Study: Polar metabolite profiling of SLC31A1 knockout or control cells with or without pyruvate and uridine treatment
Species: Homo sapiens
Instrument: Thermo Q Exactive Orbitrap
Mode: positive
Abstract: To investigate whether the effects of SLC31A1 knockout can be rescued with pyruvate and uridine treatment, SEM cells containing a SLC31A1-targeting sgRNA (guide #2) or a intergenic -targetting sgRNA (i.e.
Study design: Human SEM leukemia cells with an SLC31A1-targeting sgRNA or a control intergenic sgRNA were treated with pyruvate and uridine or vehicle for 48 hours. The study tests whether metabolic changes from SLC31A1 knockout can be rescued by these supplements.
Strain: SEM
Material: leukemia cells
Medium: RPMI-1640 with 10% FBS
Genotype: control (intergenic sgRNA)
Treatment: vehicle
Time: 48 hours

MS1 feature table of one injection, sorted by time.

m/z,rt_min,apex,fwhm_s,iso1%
200.092,3.20,9.3e4,38,-
268.118,3.20,8.8e4,25,-
226.118,3.20,8.4e4,25,-
484.900,3.20,7.9e4,22,-
86.060,3.20,7.7e4,65,-
121.039,3.20,6.9e4,21,-
253.191,3.20,6.6e4,25,-
288.070,3.20,6.2e4,16,-
186.089,3.22,4.0e5,18,-
302.050,3.22,2.2e5,15,-
154.073,3.22,8.3e4,53,-
685.014,3.22,7.2e4,24,-
108.068,3.22,5.9e4,41,-
196.108,3.22,5.8e4,21,-
310.110,3.22,5.6e4,10,-
224.055,3.22,4.9e4,18,-
846.896,3.25,3.1e5,13,49
185.085,3.25,2.8e5,10,-
185.099,3.25,2.4e5,15,-
185.158,3.25,1.4e5,10,-
487.004,3.25,8.1e4,34,-
270.315,3.25,7.0e4,40,-
284.123,3.25,6.9e4,15,-
263.069,3.25,6.8e4,13,-
327.033,3.25,6.3e4,19,-
233.085,3.25,4.8e4,12,-
225.196,3.25,4.6e4,13,-
842.653,3.25,4.5e4,9,-
185.083,3.27,3.7e5,18,-
289.065,3.27,9.2e4,18,-
721.501,3.27,8.9e4,46,-
369.091,3.27,8.3e4,58,-
313.142,3.27,7.9e4,21,-
412.935,3.27,7.8e4,47,-
111.493,3.27,5.1e4,46,-
152.070,3.30,2.8e5,15,-
165.066,3.30,2.0e5,28,-
323.103,3.30,1.7e5,9,-
177.066,3.30,1.7e5,26,-
211.088,3.30,1.5e5,16,-
153.066,3.30,1.3e5,44,-
315.119,3.30,1.1e5,31,-
243.097,3.30,8.2e4,58,-
194.085,3.30,6.5e4,32,-
187.060,3.30,5.7e4,19,-
324.083,3.30,4.4e4,6,-
131.034,3.32,1.5e5,13,-
269.046,3.32,1.3e5,6,-
185.159,3.32,1.2e5,18,-
382.069,3.32,1.2e5,37,-
235.007,3.32,1.1e5,12,-
135.055,3.32,8.3e4,74,-
134.060,3.32,7.3e4,12,-
213.160,3.32,6.4e4,68,-
146.117,3.32,5.3e4,12,-
234.133,3.34,1.9e5,59,-
449.967,3.34,1.5e5,53,-
150.055,3.34,1.1e5,40,-
377.144,3.34,7.7e4,18,-
111.092,3.34,5.2e4,56,-
336.109,3.34,4.4e4,21,-
128.143,3.34,4.3e4,59,-
269.113,3.37,1.8e5,70,-
445.951,3.37,1.7e5,53,-
242.066,3.37,6.7e4,37,-
107.060,3.37,6.3e4,34,-
109.076,3.37,4.4e4,10,-
168.065,3.39,3.6e5,53,-
171.076,3.39,2.8e5,38,-
95.060,3.39,1.7e5,18,-
815.690,3.39,4.3e4,10,-
160.060,3.42,4.1e4,18,-
126.074,3.42,3.4e4,15,-
445.935,3.44,6.9e4,34,-
446.224,3.44,4.9e4,43,-
154.044,3.44,3.5e4,26,-
446.009,3.47,1.9e5,52,-
491.982,3.47,1.4e5,81,-
446.002,3.47,1.4e5,50,-
270.061,3.49,6.7e4,37,-
830.902,3.49,4.1e4,16,-
843.938,3.52,1.7e5,25,43
411.943,3.52,9.9e4,57,-
358.367,3.52,5.2e4,62,-
209.102,3.52,5.0e4,28,-
274.092,3.52,4.3e4,19,-
243.061,3.54,7.7e4,59,-
80.049,3.54,3.9e4,15,-
199.027,3.54,3.6e4,10,-
187.079,3.56,6.6e4,34,-
114.055,3.56,4.0e4,46,-
227.066,3.56,3.9e4,15,-
230.175,3.56,3.7e4,7,-
248.112,3.56,3.5e4,15,-
241.150,3.59,5.0e4,35,-
310.110,3.59,4.7e4,35,-
128.090,3.59,4.5e4,28,-
134.081,3.59,4.5e4,15,-
143.154,3.59,4.4e4,47,-
258.061,3.59,4.1e4,44,-
